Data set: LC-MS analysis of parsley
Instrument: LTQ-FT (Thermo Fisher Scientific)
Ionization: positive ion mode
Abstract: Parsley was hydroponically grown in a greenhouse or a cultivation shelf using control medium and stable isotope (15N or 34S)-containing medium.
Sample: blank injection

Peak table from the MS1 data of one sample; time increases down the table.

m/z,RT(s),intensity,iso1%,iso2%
1381.2226,4216,6.1e3,-,-
480.4452,4216,6.0e3,-,-
552.5071,4216,5.3e3,-,-
850.0010,4216,4.8e3,-,-
250.1779,4218,5.2e3,-,-
249.2060,4220,1.0e4,-,-
581.5967,4222,1.0e4,-,-
650.0176,4222,8.8e3,-,-
526.2078,4222,8.7e3,-,-
613.9065,4222,6.8e3,-,-
690.6422,4222,6.1e3,-,-
736.6839,4222,5.9e3,-,-
1105.0088,4222,4.8e3,-,-
345.2816,4222,4.7e3,-,-
392.2875,4224,6.1e3,-,-
343.2661,4226,1.0e4,-,-
249.2060,4233,9.7e3,-,-
526.1877,4233,7.9e3,-,-
480.4300,4233,5.1e3,-,-
345.2817,4233,4.8e3,-,-
324.2069,4237,9.0e3,-,-
341.2504,4237,7.3e3,-,-
359.2611,4239,4.6e3,-,-
650.0393,4242,5.4e3,-,-
526.2231,4242,4.8e3,-,-
581.6049,4244,9.1e3,-,-
650.0279,4244,7.8e3,-,-
249.2059,4246,9.6e3,23,-
341.2504,4253,8.6e3,-,-
392.2874,4253,4.9e3,-,-
1104.9843,4255,4.9e3,-,-
442.0039,4255,4.8e3,-,-
343.2661,4257,1.0e4,27,-
581.6158,4257,6.1e3,-,-
1381.2473,4257,5.5e3,-,-
327.2712,4259,8.7e3,-,-
650.0104,4266,7.1e3,-,-
359.2611,4270,5.9e3,22,-
526.2221,4273,7.8e3,-,-
650.0204,4275,8.4e3,-,-
480.4510,4275,6.5e3,-,-
690.6438,4275,5.3e3,-,-
480.4561,4277,5.6e3,-,-
613.9081,4279,6.3e3,-,-
736.6838,4279,5.8e3,-,-
341.2505,4282,8.7e3,31,-
228.1958,4282,5.2e3,-,-
343.2661,4286,1.0e4,-,-
272.2219,4286,4.7e3,-,-
526.2245,4288,7.0e3,-,-
480.4670,4288,5.2e3,-,-
581.5816,4291,6.6e3,-,-
249.2060,4293,1.1e4,-,-
581.6051,4295,1.0e4,-,-
526.2148,4295,9.2e3,-,-
650.0303,4295,9.0e3,-,-
480.4619,4295,6.5e3,-,-
613.9159,4295,6.3e3,-,-
736.6986,4295,6.0e3,-,-
690.6541,4297,5.5e3,-,-
552.5265,4297,4.9e3,-,-
581.6131,4299,8.2e3,-,-
1105.0308,4299,4.7e3,-,-
359.2611,4302,5.6e3,-,-
392.2875,4302,5.2e3,-,-
526.1967,4304,7.2e3,-,-
376.2875,4306,9.1e3,22,-
581.6036,4313,8.5e3,-,-
526.2126,4313,7.5e3,-,-
650.0269,4313,7.3e3,-,-
613.9139,4313,5.8e3,-,-
650.0142,4315,6.7e3,-,-
736.6844,4315,5.4e3,-,-
341.2505,4319,9.7e3,-,-
581.5669,4322,6.6e3,-,-
581.5572,4322,4.7e3,-,-
581.5738,4324,9.3e3,-,-
613.8827,4324,6.5e3,-,-
345.2817,4324,5.3e3,-,-
392.2279,4324,5.2e3,-,-
327.2712,4328,8.8e3,-,-
526.2088,4328,8.4e3,-,-
526.1800,4333,9.4e3,-,-
1381.1732,4340,6.2e3,-,-
736.6468,4340,5.6e3,-,-
649.9847,4342,8.3e3,-,-
613.8760,4342,6.8e3,-,-
441.9936,4342,5.4e3,-,-
552.4871,4342,4.9e3,-,-
345.2819,4344,6.3e3,-,-
327.2713,4346,8.2e3,-,-
267.2356,4346,5.3e3,-,-
849.9943,4348,6.4e3,-,-
442.0074,4348,6.3e3,-,-
404.1923,4348,5.0e3,-,-
445.2333,4352,9.3e3,30,-
1104.9740,4352,7.1e3,-,-
267.1226,4352,7.0e3,-,-
392.2873,4352,5.2e3,-,-
613.8900,4354,1.0e4,-,-
